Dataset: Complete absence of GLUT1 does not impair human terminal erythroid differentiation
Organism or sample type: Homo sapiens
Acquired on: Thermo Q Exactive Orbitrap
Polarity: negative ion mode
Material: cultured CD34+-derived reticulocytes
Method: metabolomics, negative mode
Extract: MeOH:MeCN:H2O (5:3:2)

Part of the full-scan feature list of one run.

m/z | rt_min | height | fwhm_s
222.0976 | 0.64 | 1.9e4 | 2
220.0821 | 0.64 | 1.9e4 | 2
137.0230 | 0.64 | 1.7e4 | 2
555.0045 | 0.64 | 1.4e4 | 2
296.8899 | 0.64 | 1.2e4 | 2
153.0157 | 0.65 | 3.5e4 | 3
143.0198 | 0.65 | 2.9e4 | 7
187.0966 | 0.65 | 1.7e4 | 2
434.9241 | 0.65 | 1.0e4 | 2
116.0701 | 0.65 | 4.9e4 | 1
171.0419 | 0.65 | 4.8e4 | 2
87.0435 | 0.65 | 4.2e4 | 3
320.9344 | 0.65 | 3.9e4 | 5
180.0652 | 0.65 | 3.8e4 | 1
173.0807 | 0.65 | 2.2e4 | 2
145.0856 | 0.65 | 1.6e4 | 2
198.0737 | 0.65 | 1.5e4 | 3
312.8639 | 0.65 | 1.2e4 | 2
596.9330 | 0.65 | 8.6e3 | 4
334.9502 | 0.66 | 4.3e4 | 6
254.9053 | 0.66 | 4.2e4 | 9
130.0859 | 0.66 | 3.8e4 | 2
306.9188 | 0.66 | 2.4e4 | 8
240.9283 | 0.66 | 2.2e4 | 5
322.9313 | 0.66 | 1.4e4 | 4
434.8852 | 0.66 | 1.4e4 | 5
486.8987 | 0.66 | 1.2e4 | 6
568.9018 | 0.66 | 9.1e3 | 4
382.9110 | 0.66 | 7.7e3 | 3
470.9871 | 0.67 | 7.1e4 | 5
238.9311 | 0.67 | 6.1e4 | 8
238.9933 | 0.67 | 6.1e4 | 7
268.9210 | 0.67 | 4.5e4 | 7
336.9084 | 0.67 | 3.7e4 | 6
366.8980 | 0.67 | 2.0e4 | 4
352.8823 | 0.67 | 1.9e4 | 4
270.9184 | 0.67 | 1.9e4 | 5
256.9025 | 0.67 | 1.7e4 | 4
418.9115 | 0.67 | 1.7e4 | 5
404.8957 | 0.67 | 1.7e4 | 4
530.9037 | 0.67 | 1.6e4 | 4
336.9472 | 0.67 | 1.5e4 | 5
270.8795 | 0.67 | 1.5e4 | 4
666.9412 | 0.67 | 1.4e4 | 4
115.9192 | 0.67 | 1.3e4 | 4
338.8665 | 0.67 | 1.2e4 | 10
500.9144 | 0.67 | 1.2e4 | 4
546.8780 | 0.67 | 1.1e4 | 2
402.9373 | 0.67 | 1.1e4 | 5
345.0150 | 0.67 | 1.1e4 | 5
532.9013 | 0.67 | 1.0e4 | 3
390.9819 | 0.67 | 9.7e3 | 4
600.8492 | 0.67 | 9.4e3 | 2
368.8953 | 0.67 | 9.3e3 | 4
448.9401 | 0.67 | 8.0e3 | 4
420.9086 | 0.67 | 7.9e3 | 5
113.9874 | 0.68 | 5.2e4 | 11
455.0133 | 0.68 | 5.0e4 | 5
486.9611 | 0.68 | 4.1e4 | 5
485.0028 | 0.68 | 3.3e4 | 5
620.9777 | 0.68 | 2.8e4 | 4
322.8926 | 0.68 | 2.7e4 | 8
359.9984 | 0.68 | 1.7e4 | 5
582.9788 | 0.68 | 1.6e4 | 5
338.9053 | 0.68 | 1.5e4 | 6
308.9789 | 0.68 | 1.3e4 | 5
324.8896 | 0.68 | 1.2e4 | 10
308.9153 | 0.68 | 1.1e4 | 9
570.8602 | 0.68 | 1.1e4 | 4
390.8804 | 0.68 | 1.1e4 | 6
466.9376 | 0.68 | 1.0e4 | 6
472.8834 | 0.68 | 9.3e3 | 7
598.8915 | 0.68 | 8.8e3 | 3
598.9526 | 0.68 | 8.7e3 | 3
551.0319 | 0.68 | 8.4e3 | 4
488.8574 | 0.68 | 7.8e3 | 8
444.9512 | 0.68 | 7.8e3 | 5
586.8966 | 0.68 | 6.9e3 | 3
330.9997 | 0.68 | 1.6e4 | 6
95.0235 | 0.68 | 1.1e4 | 13
732.9711 | 0.68 | 9.3e3 | 2
556.8443 | 0.68 | 8.2e3 | 5
406.9562 | 0.68 | 7.5e3 | 4
514.8987 | 0.68 | 7.0e3 | 6
538.9745 | 0.69 | 5.8e4 | 4
540.9328 | 0.69 | 5.1e4 | 5
510.9429 | 0.69 | 4.8e4 | 5
412.9663 | 0.69 | 4.2e4 | 5
418.9738 | 0.69 | 3.3e4 | 6
523.0003 | 0.69 | 3.2e4 | 4
622.9361 | 0.69 | 3.2e4 | 4
636.9519 | 0.69 | 2.9e4 | 4
592.9462 | 0.69 | 2.9e4 | 4
469.0288 | 0.69 | 2.5e4 | 6
537.0160 | 0.69 | 2.2e4 | 4
500.9767 | 0.69 | 2.1e4 | 5
650.9672 | 0.69 | 2.0e4 | 4
567.0058 | 0.69 | 1.9e4 | 4
704.9400 | 0.69 | 1.7e4 | 3
596.8629 | 0.69 | 1.6e4 | 6
676.9089 | 0.69 | 1.6e4 | 4
392.9007 | 0.69 | 1.4e4 | 6
706.8981 | 0.69 | 1.3e4 | 4
688.9660 | 0.69 | 1.3e4 | 3
460.8881 | 0.69 | 1.3e4 | 6
648.8773 | 0.69 | 1.2e4 | 4
590.9878 | 0.69 | 9.3e3 | 3
646.9190 | 0.69 | 8.5e3 | 2
654.8842 | 0.69 | 8.1e3 | 4
708.8562 | 0.69 | 7.6e3 | 4
562.9567 | 0.69 | 6.8e3 | 2
390.9426 | 0.70 | 6.7e4 | 5
404.9581 | 0.70 | 6.2e4 | 5
440.9976 | 0.70 | 6.0e4 | 5
426.9818 | 0.70 | 5.9e4 | 4
472.9454 | 0.70 | 5.9e4 | 5
428.9401 | 0.70 | 5.7e4 | 5
524.9587 | 0.70 | 5.5e4 | 4
554.9483 | 0.70 | 5.3e4 | 4
458.9299 | 0.70 | 5.2e4 | 5
526.9170 | 0.70 | 5.0e4 | 5
414.9247 | 0.70 | 4.8e4 | 6
322.9550 | 0.70 | 4.3e4 | 6
552.9903 | 0.70 | 4.3e4 | 4
568.9640 | 0.70 | 4.3e4 | 4
496.9275 | 0.70 | 4.2e4 | 5
444.9141 | 0.70 | 3.9e4 | 6
512.9012 | 0.70 | 3.5e4 | 5
606.9621 | 0.70 | 3.4e4 | 4
608.9206 | 0.70 | 3.3e4 | 4
508.9846 | 0.70 | 3.0e4 | 4
594.9045 | 0.70 | 2.8e4 | 4
398.9506 | 0.70 | 2.7e4 | 6
638.9100 | 0.70 | 2.7e4 | 3
336.9708 | 0.70 | 2.7e4 | 6
482.9119 | 0.70 | 2.7e4 | 6
556.9065 | 0.70 | 2.6e4 | 4
578.9306 | 0.70 | 2.6e4 | 4
570.9221 | 0.70 | 2.5e4 | 5
690.9241 | 0.70 | 2.2e4 | 3
580.8889 | 0.70 | 2.2e4 | 5
542.8908 | 0.70 | 2.2e4 | 5
634.9935 | 0.70 | 2.0e4 | 4
624.8945 | 0.70 | 2.0e4 | 5
528.8752 | 0.70 | 2.0e4 | 6
480.9537 | 0.70 | 2.0e4 | 4
494.9691 | 0.70 | 1.9e4 | 4
474.9035 | 0.70 | 1.9e4 | 5
564.9148 | 0.70 | 1.9e4 | 4
610.8787 | 0.70 | 1.9e4 | 5
316.9840 | 0.70 | 1.8e4 | 8
718.9549 | 0.70 | 1.8e4 | 3
652.9256 | 0.70 | 1.7e4 | 4
584.9380 | 0.70 | 1.7e4 | 4
488.9194 | 0.70 | 1.6e4 | 5
662.8933 | 0.70 | 1.6e4 | 4
674.9506 | 0.70 | 1.6e4 | 3
566.8733 | 0.70 | 1.6e4 | 6
720.9141 | 0.70 | 1.5e4 | 3
692.8825 | 0.70 | 1.5e4 | 4
502.9351 | 0.70 | 1.5e4 | 5
678.8667 | 0.70 | 1.5e4 | 3
660.9350 | 0.70 | 1.5e4 | 3
734.9290 | 0.70 | 1.4e4 | 3
384.9350 | 0.70 | 1.4e4 | 7
406.9159 | 0.70 | 1.4e4 | 5
702.9803 | 0.70 | 1.3e4 | 2
550.8994 | 0.70 | 1.2e4 | 5
420.9319 | 0.70 | 1.1e4 | 5
392.9403 | 0.70 | 1.1e4 | 5
605.0037 | 0.70 | 1.1e4 | 2
378.9242 | 0.70 | 1.0e4 | 6
382.9558 | 0.70 | 9.8e3 | 6
528.9137 | 0.70 | 9.3e3 | 4
640.8680 | 0.70 | 9.2e3 | 3
664.8510 | 0.70 | 9.1e3 | 5
626.8524 | 0.70 | 8.7e3 | 6
542.9302 | 0.70 | 8.5e3 | 3
694.8405 | 0.70 | 8.4e3 | 3
446.9110 | 0.70 | 8.4e3 | 3
240.9518 | 0.70 | 8.1e3 | 6
612.8371 | 0.70 | 7.9e3 | 6
432.8945 | 0.70 | 7.5e3 | 7
434.9475 | 0.70 | 7.5e3 | 3
576.9721 | 0.70 | 7.3e3 | 3
632.9034 | 0.70 | 7.3e3 | 4
396.9715 | 0.70 | 6.5e3 | 3
534.9041 | 0.70 | 6.2e3 | 6
558.8651 | 0.70 | 6.2e3 | 4
544.8493 | 0.70 | 5.8e3 | 7
776.8443 | 0.70 | 5.1e3 | 2
213.0849 | 0.71 | 1.3e4 | 8
460.9267 | 0.71 | 8.3e3 | 3
474.9429 | 0.71 | 7.1e3 | 3
68.9942 | 0.71 | 4.9e3 | 9
99.0048 | 0.71 | 6.1e4 | 11
362.9114 | 0.71 | 5.4e4 | 7
294.9237 | 0.71 | 5.1e4 | 7
308.9395 | 0.71 | 4.1e4 | 7
746.8539 | 0.71 | 7.5e3 | 3
578.9090 | 0.71 | 7.2e3 | 3
310.9374 | 0.71 | 7.2e3 | 5
131.0812 | 0.71 | 7.1e3 | 9
212.9600 | 0.71 | 7.0e3 | 5
512.9386 | 0.71 | 6.7e3 | 3
324.9133 | 0.71 | 5.9e3 | 6
482.9483 | 0.71 | 4.5e3 | 3
430.8985 | 0.72 | 3.4e4 | 7
498.8859 | 0.72 | 2.7e4 | 7
400.9089 | 0.72 | 2.2e4 | 8
514.8594 | 0.72 | 1.8e4 | 7
484.8700 | 0.72 | 1.3e4 | 7
446.8724 | 0.72 | 1.2e4 | 7
582.8473 | 0.72 | 1.2e4 | 6
468.8960 | 0.72 | 1.1e4 | 7
650.8356 | 0.72 | 1.1e4 | 4
634.8612 | 0.72 | 1.0e4 | 6
564.8937 | 0.72 | 8.2e3 | 5
226.9360 | 0.72 | 8.1e3 | 8
364.9085 | 0.72 | 8.1e3 | 6
496.9067 | 0.72 | 6.5e3 | 3
512.8799 | 0.72 | 5.2e3 | 3
332.9217 | 0.73 | 7.0e4 | 8
332.9582 | 0.73 | 1.5e4 | 7
378.8851 | 0.73 | 1.4e4 | 7
482.8912 | 0.73 | 7.8e3 | 6
634.8390 | 0.73 | 6.2e3 | 6
468.9325 | 0.73 | 4.4e3 | 5
246.9808 | 0.73 | 4.1e3 | 10
416.8830 | 0.74 | 1.9e4 | 8
348.9329 | 0.74 | 9.9e3 | 7
500.8442 | 0.74 | 9.7e3 | 6
398.9303 | 0.74 | 9.2e3 | 7
550.8780 | 0.74 | 8.8e3 | 7
416.9199 | 0.74 | 7.8e3 | 8
350.8915 | 0.74 | 6.8e3 | 7
598.8216 | 0.74 | 6.0e3 | 5
498.8649 | 0.74 | 6.0e3 | 7
582.8262 | 0.74 | 4.4e3 | 7
474.8422 | 0.74 | 4.2e3 | 4
280.9081 | 0.75 | 4.9e4 | 7
348.8956 | 0.75 | 3.8e4 | 8
166.9926 | 0.75 | 2.3e4 | 9
536.8627 | 0.75 | 1.4e4 | 8
368.9402 | 0.75 | 1.2e4 | 10
400.9452 | 0.75 | 9.4e3 | 6
604.8505 | 0.75 | 9.4e3 | 6
620.8238 | 0.75 | 9.2e3 | 7
432.8571 | 0.75 | 9.1e3 | 7
470.8910 | 0.75 | 8.4e3 | 7
566.8521 | 0.75 | 7.7e3 | 5
182.9667 | 0.75 | 7.1e3 | 19
704.7856 | 0.75 | 6.8e3 | 4
552.8577 | 0.75 | 6.8e3 | 5
568.8310 | 0.75 | 6.5e3 | 6
370.9557 | 0.75 | 6.4e3 | 8
618.8653 | 0.75 | 6.1e3 | 6
688.8118 | 0.75 | 5.8e3 | 5
406.8543 | 0.75 | 5.6e3 | 4
690.7706 | 0.75 | 4.9e3 | 3
594.8226 | 0.75 | 4.4e3 | 3
212.9331 | 0.75 | 4.4e3 | 6
692.7656 | 0.75 | 3.8e3 | 4
234.9807 | 0.76 | 3.3e4 | 9
318.9424 | 0.76 | 2.5e4 | 8
302.9685 | 0.76 | 2.4e4 | 9
468.8754 | 0.76 | 1.4e4 | 7
364.8695 | 0.76 | 1.3e4 | 9
212.9203 | 0.76 | 1.2e4 | 9
114.9788 | 0.76 | 1.1e4 | 11
296.8822 | 0.76 | 7.2e3 | 7
310.8720 | 0.76 | 7.0e3 | 6
636.7977 | 0.76 | 6.5e3 | 6
528.7923 | 0.76 | 6.4e3 | 7
678.7837 | 0.76 | 4.5e3 | 5
436.9275 | 0.76 | 3.5e3 | 3
250.9548 | 0.77 | 2.0e4 | 8
538.8209 | 0.77 | 1.6e4 | 6
552.8367 | 0.77 | 1.3e4 | 7
402.9038 | 0.77 | 1.2e4 | 8
386.9299 | 0.77 | 1.0e4 | 9
452.9016 | 0.77 | 9.5e3 | 7
226.9101 | 0.77 | 8.9e3 | 7
622.7822 | 0.77 | 8.8e3 | 6
454.9176 | 0.77 | 6.6e3 | 7
592.8299 | 0.77 | 6.2e3 | 7
338.8875 | 0.77 | 5.1e3 | 6
101.0592 | 0.77 | 4.6e3 | 3
502.8399 | 0.77 | 4.5e3 | 6
118.0284 | 0.77 | 4.0e3 | 4
224.9519 | 0.77 | 3.8e3 | 9
188.9145 | 0.77 | 3.6e3 | 4
152.9769 | 0.77 | 3.6e4 | 12
288.9529 | 0.77 | 3.0e4 | 7
372.9141 | 0.77 | 1.3e4 | 6
388.8882 | 0.77 | 1.2e4 | 7
554.7943 | 0.77 | 1.1e4 | 6
278.9237 | 0.77 | 1.0e4 | 5
418.8783 | 0.77 | 8.5e3 | 9
568.8107 | 0.77 | 8.4e3 | 6
506.8733 | 0.77 | 8.1e3 | 6
356.9404 | 0.77 | 6.6e3 | 5
580.8064 | 0.77 | 6.1e3 | 5
676.7925 | 0.77 | 4.6e3 | 5
414.9034 | 0.77 | 4.5e3 | 8
440.9015 | 0.77 | 4.5e3 | 6
574.8608 | 0.77 | 3.8e3 | 3
606.8467 | 0.77 | 3.1e3 | 3
220.9649 | 0.78 | 5.1e4 | 8
236.9391 | 0.78 | 3.8e4 | 8
286.9375 | 0.78 | 2.9e4 | 8
304.9268 | 0.78 | 2.8e4 | 7
320.9007 | 0.78 | 2.2e4 | 8
354.9247 | 0.78 | 1.8e4 | 7
384.9144 | 0.78 | 1.7e4 | 8
438.8859 | 0.78 | 1.5e4 | 6
522.8471 | 0.78 | 1.5e4 | 6
606.8088 | 0.78 | 1.2e4 | 5
294.8978 | 0.78 | 1.0e4 | 7
590.8348 | 0.78 | 9.7e3 | 6
486.8073 | 0.78 | 9.1e3 | 7
180.0656 | 0.78 | 9.1e3 | 4
510.8263 | 0.78 | 8.9e3 | 6
276.9081 | 0.78 | 8.7e3 | 7
472.8493 | 0.78 | 7.6e3 | 6
512.8184 | 0.78 | 7.1e3 | 7
608.8049 | 0.78 | 7.1e3 | 5
576.8558 | 0.78 | 7.0e3 | 5
486.8655 | 0.78 | 6.7e3 | 6
520.8888 | 0.78 | 6.6e3 | 7
562.8399 | 0.78 | 6.4e3 | 6
594.7883 | 0.78 | 6.3e3 | 5
344.8955 | 0.78 | 6.0e3 | 6
378.8593 | 0.78 | 5.9e3 | 4
674.7981 | 0.78 | 5.9e3 | 5
186.9380 | 0.78 | 5.6e3 | 13
392.8763 | 0.78 | 5.1e3 | 7
662.7763 | 0.78 | 5.1e3 | 6
242.8843 | 0.78 | 5.0e3 | 5
496.8451 | 0.78 | 5.0e3 | 5
570.7684 | 0.78 | 4.9e3 | 7
610.7954 | 0.78 | 4.8e3 | 4
576.7981 | 0.78 | 4.7e3 | 7
638.7565 | 0.78 | 4.7e3 | 5
624.7803 | 0.78 | 4.5e3 | 6
458.8471 | 0.78 | 4.2e3 | 5
426.0222 | 0.78 | 3.9e3 | 17
284.9159 | 0.78 | 3.6e3 | 12
454.8600 | 0.79 | 1.8e4 | 6
334.9165 | 0.79 | 1.5e4 | 8
400.8883 | 0.79 | 1.4e4 | 9
300.9528 | 0.79 | 1.4e4 | 9
484.8495 | 0.79 | 1.2e4 | 6
210.9361 | 0.79 | 1.1e4 | 8
404.8619 | 0.79 | 9.5e3 | 6
376.8431 | 0.79 | 8.3e3 | 6
444.8311 | 0.79 | 7.3e3 | 6
330.9427 | 0.79 | 6.7e3 | 8
326.9298 | 0.79 | 6.4e3 | 7
472.8310 | 0.79 | 6.1e3 | 6
540.8176 | 0.79 | 5.9e3 | 8
292.9397 | 0.79 | 5.4e3 | 5
416.8363 | 0.79 | 5.2e3 | 6
530.7891 | 0.79 | 5.1e3 | 6
500.8235 | 0.79 | 5.1e3 | 9
660.8178 | 0.79 | 5.0e3 | 4
526.8342 | 0.79 | 4.8e3 | 6
612.7542 | 0.79 | 4.6e3 | 4
544.7665 | 0.79 | 4.3e3 | 5
424.9069 | 0.79 | 4.2e3 | 7
568.7850 | 0.79 | 4.1e3 | 4
296.8951 | 0.79 | 3.9e3 | 7
362.8862 | 0.79 | 3.2e3 | 4
278.9040 | 0.79 | 3.0e3 | 12
370.8986 | 0.80 | 2.6e4 | 7
386.8726 | 0.80 | 2.4e4 | 9
470.8336 | 0.80 | 1.7e4 | 6
336.8747 | 0.80 | 8.6e3 | 8
416.8621 | 0.80 | 8.5e3 | 11
456.8753 | 0.80 | 7.4e3 | 7
578.8143 | 0.80 | 7.2e3 | 6
410.8911 | 0.80 | 7.0e3 | 6
440.8808 | 0.80 | 6.9e3 | 8
524.8427 | 0.80 | 6.1e3 | 7
456.8557 | 0.80 | 6.0e3 | 8
508.8680 | 0.80 | 5.9e3 | 5
310.8536 | 0.80 | 5.0e3 | 5
514.8146 | 0.80 | 4.3e3 | 3
610.7627 | 0.80 | 4.2e3 | 4
660.7603 | 0.80 | 4.2e3 | 3
340.9454 | 0.80 | 3.8e3 | 6
582.8024 | 0.80 | 3.6e3 | 4
404.8443 | 0.80 | 3.1e3 | 5
218.9493 | 0.81 | 6.2e4 | 11
130.0860 | 0.81 | 4.6e4 | 5
302.9112 | 0.81 | 4.3e4 | 8
250.8975 | 0.81 | 3.4e4 | 14
318.8851 | 0.81 | 3.4e4 | 10
248.9393 | 0.81 | 2.2e4 | 17
316.9269 | 0.81 | 1.8e4 | 13
